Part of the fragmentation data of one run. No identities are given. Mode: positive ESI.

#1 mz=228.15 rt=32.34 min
'115.9619': 999
'143.0830': 728
'115.9649': 703
'74.9356': 653
'202.8689': 648
'105.0675': 621
'226.1526': 596
'57.0691': 586
'55.0531': 579
'91.0506': 579

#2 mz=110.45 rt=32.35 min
'57.9335': 999
'59.9294': 366
'62.9276': 205
'98.9596': 77
'58.0640': 65
'64.9255': 48
'77.0369': 38
'59.0728': 35
'83.9361': 35
'59.0707': 35

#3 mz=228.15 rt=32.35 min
'143.0814': 999
'115.9635': 990
'77.0369': 964
'119.0834': 883
'115.9604': 877
'226.1570': 850
'226.1527': 763
'74.9357': 740
'79.0535': 718
'143.0865': 700

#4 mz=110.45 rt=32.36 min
'57.9335': 999
'59.9294': 365
'62.9276': 228
'98.9596': 79
'58.0651': 74
'64.9255': 48
'59.0718': 47
'77.0381': 38
'91.0534': 35
'83.9373': 34

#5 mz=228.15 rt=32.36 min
'157.0985': 999
'115.9604': 850
'115.9635': 808
'143.0814': 782
'74.9357': 668
'91.0507': 617
'226.1548': 596
'157.1020': 575
'91.0534': 569
'77.0381': 564

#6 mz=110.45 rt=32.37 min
'57.9335': 999
'59.9294': 355
'62.9275': 197
'98.9609': 85
'58.0639': 66
'64.9255': 45
'77.0368': 42
'83.9360': 42
'59.0717': 40
'100.9554': 31

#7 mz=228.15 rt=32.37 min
'157.0983': 999
'115.9603': 983
'143.0829': 958
'202.8648': 919
'119.0832': 911
'226.1567': 887
'74.9356': 844
'143.0880': 832
'129.0676': 827
'57.0701': 767

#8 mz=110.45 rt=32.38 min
'57.9346': 999
'59.9294': 371
'62.9286': 215
'98.9609': 84
'58.0639': 71
'59.0717': 51
'64.9266': 48
'77.0368': 44
'77.0392': 38
'83.9360': 36

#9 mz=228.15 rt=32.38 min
'226.1546': 999
'115.9618': 992
'93.0684': 824
'77.0368': 799
'91.0506': 779
'129.0660': 738
'202.8668': 729
'129.0692': 711
'157.1001': 706
'105.0674': 659

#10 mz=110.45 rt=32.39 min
'57.9335': 999
'59.9294': 385
'62.9287': 205
'58.0640': 77
'98.9610': 69
'77.0368': 42
'64.9255': 40
'59.0717': 36
'61.9270': 33
'83.9373': 30

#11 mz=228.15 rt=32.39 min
'115.9619': 999
'57.0691': 888
'93.0684': 847
'74.9357': 823
'105.0704': 775
'143.0831': 752
'202.8669': 751
'91.0533': 710
'129.0645': 691
'202.8609': 674

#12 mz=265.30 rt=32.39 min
'115.9634': 999
'202.8689': 636
'215.8867': 505
'117.9585': 434
'256.3002': 332
'74.9344': 310
'116.8768': 231
'131.0835': 226
'217.8840': 221
'204.8594': 220

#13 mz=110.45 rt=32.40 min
'57.9335': 999
'59.9294': 350
'62.9287': 257
'58.0650': 69
'98.9610': 66
'77.0368': 49
'64.9266': 47
'59.0717': 41
'74.9357': 34
'61.9259': 29

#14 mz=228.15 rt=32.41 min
'115.9619': 999
'74.9344': 785
'55.0531': 775
'77.0381': 680
'77.0356': 676
'91.0533': 666
'119.0833': 646
'79.0509': 636
'74.9369': 628
'202.8669': 611

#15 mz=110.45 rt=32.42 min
'57.9335': 999
'59.9293': 391
'62.9275': 218
'98.9609': 91
'58.0639': 75
'64.9266': 45
'83.9372': 43
'59.0728': 37
'77.0380': 37
'61.9270': 36

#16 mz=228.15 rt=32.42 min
'77.0380': 999
'115.9603': 931
'91.0532': 849
'115.9633': 779
'105.0659': 733
'202.8647': 687
'79.0509': 644
'74.9344': 639
'105.0688': 629
'129.0675': 615

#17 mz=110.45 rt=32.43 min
'57.9345': 999
'59.9293': 358
'62.9275': 201
'98.9609': 79
'58.0639': 56
'77.0380': 43
'64.9266': 41
'59.0717': 38
'61.9270': 36
'83.9372': 32

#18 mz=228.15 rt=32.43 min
'115.9603': 999
'115.9633': 945
'74.9368': 833
'91.0532': 696
'79.0521': 691
'202.8647': 688
'55.0530': 565
'74.9344': 537
'93.0683': 537
'105.0674': 476

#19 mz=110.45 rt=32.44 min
'57.9335': 999
'59.9294': 379
'62.9275': 220
'98.9609': 80
'58.0639': 74
'64.9266': 50
'77.0368': 46
'59.0717': 44
'83.9360': 39
'61.9259': 35

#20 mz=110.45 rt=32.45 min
'57.9346': 999
'59.9294': 420
'62.9286': 229
'98.9595': 89
'58.0639': 63
'64.9266': 49
'61.9270': 40
'77.0380': 39
'83.9360': 38
'59.0728': 37

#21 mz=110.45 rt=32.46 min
'57.9335': 999
'59.9294': 406
'62.9276': 230
'98.9596': 91
'58.0640': 66
'77.0369': 47
'64.9255': 47
'59.0728': 43
'74.9357': 39
'83.9361': 38

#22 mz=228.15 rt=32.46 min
'115.9619': 999
'202.8650': 679
'74.9357': 597
'77.0381': 588
'202.8690': 579
'143.0831': 554
'69.0687': 539
'91.0507': 498
'93.0671': 434
'226.1548': 432

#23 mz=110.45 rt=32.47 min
'57.9335': 999
'59.9294': 370
'62.9276': 238
'98.9596': 81
'58.0640': 71
'64.9255': 49
'77.0381': 48
'59.0718': 42
'91.0534': 35
'83.9361': 34

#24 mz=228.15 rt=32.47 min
'115.9604': 999
'143.0831': 834
'202.8670': 725
'91.0547': 720
'77.0369': 696
'105.0689': 592
'74.9357': 566
'55.0520': 543
'157.0985': 540
'81.0696': 500

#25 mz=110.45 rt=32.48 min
'57.9346': 999
'59.9294': 366
'62.9287': 257
'98.9596': 78
'58.0640': 62
'77.0369': 52
'64.9255': 50
'59.0718': 44
'61.9259': 36
'83.9360': 36

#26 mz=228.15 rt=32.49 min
'115.9634': 999
'55.0531': 987
'79.0535': 902
'91.0520': 885
'77.0369': 842
'74.9357': 804
'57.0691': 795
'143.0848': 772
'202.8650': 768
'157.0985': 720

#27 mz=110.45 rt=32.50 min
'57.9335': 999
'59.9294': 381
'62.9287': 232
'98.9596': 90
'58.0640': 83
'77.0369': 57
'59.0718': 45
'61.9271': 45
'64.9266': 42
'74.9369': 36

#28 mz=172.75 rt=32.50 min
'62.9287': 999
'64.9266': 415
'91.0547': 289
'91.0520': 282
'55.0531': 232
'105.0675': 221
'126.9678': 202
'98.9610': 188
'57.9346': 173
'83.9283': 171

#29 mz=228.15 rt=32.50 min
'115.9650': 999
'115.9619': 976
'202.8670': 769
'77.0381': 742
'143.0848': 739
'74.9345': 715
'91.0520': 700
'57.0691': 683
'105.0675': 678
'74.9381': 674

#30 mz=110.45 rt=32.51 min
'57.9335': 999
'59.9294': 351
'62.9275': 225
'58.0639': 72
'98.9595': 69
'64.9255': 46
'77.0368': 41
'83.9360': 36
'59.0717': 34
'61.9270': 33

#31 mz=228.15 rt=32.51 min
'115.9604': 999
'74.9356': 948
'79.0534': 924
'115.9634': 866
'57.0691': 865
'77.0356': 746
'202.8669': 648
'93.0698': 647
'93.0671': 621
'202.8609': 614

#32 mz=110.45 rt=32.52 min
'57.9335': 999
'59.9294': 343
'62.9275': 216
'98.9595': 72
'58.0639': 65
'64.9266': 50
'77.0380': 42
'59.0717': 39
'61.9259': 31
'83.9360': 31

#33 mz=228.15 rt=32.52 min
'115.9634': 999
'93.0684': 821
'202.8689': 748
'77.0380': 738
'74.9356': 715
'202.8649': 575
'107.0467': 573
'119.0833': 490
'55.0541': 486
'91.0533': 481

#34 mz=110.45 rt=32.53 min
'57.9336': 999
'59.9294': 343
'62.9276': 226
'98.9596': 76
'58.0640': 66
'64.9267': 43
'59.0718': 40
'83.9361': 38
'61.9260': 32
'77.0369': 30

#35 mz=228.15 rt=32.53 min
'115.9635': 999
'202.8690': 729
'91.0521': 725
'77.0369': 719
'74.9369': 640
'55.0521': 594
'105.0675': 578
'79.0522': 552
'119.0834': 540
'55.0541': 530

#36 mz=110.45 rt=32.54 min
'57.9336': 999
'59.9294': 340
'62.9287': 234
'58.0640': 92
'98.9610': 74
'64.9267': 49
'59.0729': 46
'77.0369': 45
'83.9361': 35
'103.9538': 34

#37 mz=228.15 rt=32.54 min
'115.9620': 999
'57.0691': 861
'74.9369': 757
'93.0685': 756
'77.0369': 668
'107.0483': 659
'93.0712': 638
'91.0534': 634
'115.9650': 588
'202.8690': 560

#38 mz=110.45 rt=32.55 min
'57.9346': 999
'59.9294': 405
'62.9287': 203
'98.9595': 77
'58.0639': 71
'59.0717': 47
'64.9266': 45
'77.0368': 40
'61.9270': 33
'83.9360': 33

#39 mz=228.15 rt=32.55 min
'115.9634': 999
'115.9604': 991
'55.0531': 867
'77.0380': 809
'74.9356': 798
'91.0533': 757
'202.8669': 744
'93.0657': 707
'93.0684': 643
'105.0660': 619

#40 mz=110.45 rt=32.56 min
'57.9335': 999
'59.9294': 407
'62.9275': 242
'98.9595': 91
'58.0639': 73
'64.9266': 47
'59.0717': 43
'83.9360': 37
'77.0380': 37
'74.9356': 35

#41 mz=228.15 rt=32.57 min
'115.9604': 999
'115.9634': 865
'91.0520': 737
'74.9356': 609
'79.0534': 587
'57.0680': 586
'202.8669': 569
'105.0674': 563
'195.1120': 540
'77.0368': 538

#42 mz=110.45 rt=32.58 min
'57.9335': 999
'59.9294': 359
'62.9276': 220
'98.9596': 73
'58.0640': 53
'64.9255': 36
'59.0717': 35
'61.9270': 35
'83.9360': 32
'77.0368': 30

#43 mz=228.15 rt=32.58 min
'77.0368': 999
'74.9357': 814
'57.0680': 689
'202.8649': 687
'115.9589': 677
'91.0520': 654
'93.0684': 629
'105.0675': 613
'79.0522': 529
'165.0696': 525

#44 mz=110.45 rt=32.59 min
'57.9335': 999
'59.9294': 363
'62.9276': 238
'98.9596': 85
'58.0640': 59
'64.9266': 49
'83.9360': 39
'59.0717': 38
'61.9259': 34
'77.0368': 33

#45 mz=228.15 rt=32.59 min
'115.9604': 999
'91.0520': 916
'74.9357': 863
'115.9634': 860
'179.0813': 799
'202.8649': 788
'93.0657': 669
'105.0660': 665
'74.9393': 617
'77.0381': 562

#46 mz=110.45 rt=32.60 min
'57.9336': 999
'59.9295': 360
'62.9276': 234
'98.9611': 76
'58.0640': 70
'64.9267': 46
'59.0718': 41
'61.9271': 35
'77.0369': 34
'83.9349': 31

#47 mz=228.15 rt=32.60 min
'115.9590': 999
'74.9358': 768
'77.0369': 727
'55.0531': 702
'93.0658': 609
'91.0521': 582
'79.0548': 561
'105.0690': 559
'202.8632': 548
'105.0662': 535

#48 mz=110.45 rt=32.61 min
'57.9347': 999
'59.9295': 360
'62.9288': 212
'98.9597': 82
'58.0640': 59
'64.9267': 45
'59.0729': 42
'83.9361': 40
'100.9556': 37
'61.9271': 35

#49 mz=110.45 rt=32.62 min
'57.9346': 999
'59.9294': 376
'62.9276': 250
'58.0640': 80
'98.9596': 70
'64.9266': 46
'59.0728': 43
'83.9360': 38
'61.9259': 38
'77.0381': 30

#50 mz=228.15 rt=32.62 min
'115.9604': 999
'77.0356': 946
'115.9634': 944
'91.0520': 715
'93.0671': 710
'202.8649': 698
'165.0678': 669
'57.0691': 654
'74.9369': 583
'156.8838': 530

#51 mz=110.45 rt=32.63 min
'57.9335': 999
'59.9294': 340
'62.9287': 226
'98.9596': 82
'58.0640': 78
'64.9255': 43
'59.0717': 36
'77.0381': 35
'64.9278': 35
'83.9360': 35

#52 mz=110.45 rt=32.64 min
'57.9335': 999
'59.9294': 361
'62.9276': 230
'98.9596': 73
'58.0640': 67
'64.9255': 50
'59.0717': 49
'83.9360': 34
'61.9259': 33
'77.0368': 33

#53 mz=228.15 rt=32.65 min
'115.9619': 999
'105.0675': 755
'91.0533': 672
'202.8649': 579
'74.9369': 557
'77.0368': 538
'119.0833': 528
'93.0684': 496
'79.0522': 474
'57.0680': 462

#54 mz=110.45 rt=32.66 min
'57.9335': 999
'59.9294': 371
'62.9276': 230
'98.9610': 87
'58.0640': 62
'64.9255': 40
'74.9369': 34
'83.9360': 34
'100.9555': 34
'77.0368': 34

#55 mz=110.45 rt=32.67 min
'57.9346': 999
'59.9294': 374
'62.9286': 208
'98.9595': 80
'58.0639': 52
'64.9266': 37
'61.9259': 36
'59.0717': 33
'83.9360': 30
'100.9540': 28

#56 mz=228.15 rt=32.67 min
'115.9633': 999
'55.0541': 721
'105.0688': 686
'79.0521': 665
'91.0519': 623
'74.9368': 604
'93.0670': 573
'81.0695': 563
'77.0356': 560
'55.0520': 555

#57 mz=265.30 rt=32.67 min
'115.9618': 999
'202.8668': 659
'202.8708': 467
'117.9538': 409
'74.9368': 392
'117.9599': 384
'215.8866': 374
'204.8593': 351
'215.8825': 304
'256.2955': 271

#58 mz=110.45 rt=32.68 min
'57.9335': 999
'59.9294': 353
'62.9275': 210
'98.9595': 75
'58.0639': 66
'64.9266': 41
'83.9360': 35
'59.0717': 34
'61.9270': 33
'77.0380': 32

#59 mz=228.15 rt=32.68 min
'115.9633': 999
'133.0630': 993
'79.0521': 882
'91.0519': 781
'77.0380': 722
'202.8648': 717
'74.9356': 685
'105.0674': 654
'93.0684': 625
'202.8688': 541

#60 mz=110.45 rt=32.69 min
'57.9335': 999
'59.9294': 414
'62.9276': 214
'98.9596': 93
'58.0650': 62
'64.9255': 50
'59.0717': 47
'61.9270': 38
'77.0368': 37
'83.9360': 36

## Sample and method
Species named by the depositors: Water
Preparation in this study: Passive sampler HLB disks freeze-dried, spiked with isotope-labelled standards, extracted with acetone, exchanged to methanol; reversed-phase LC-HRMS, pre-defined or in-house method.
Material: drinking water passive sampler extract
Method: in-house method, reversed-phase LC-HRMS
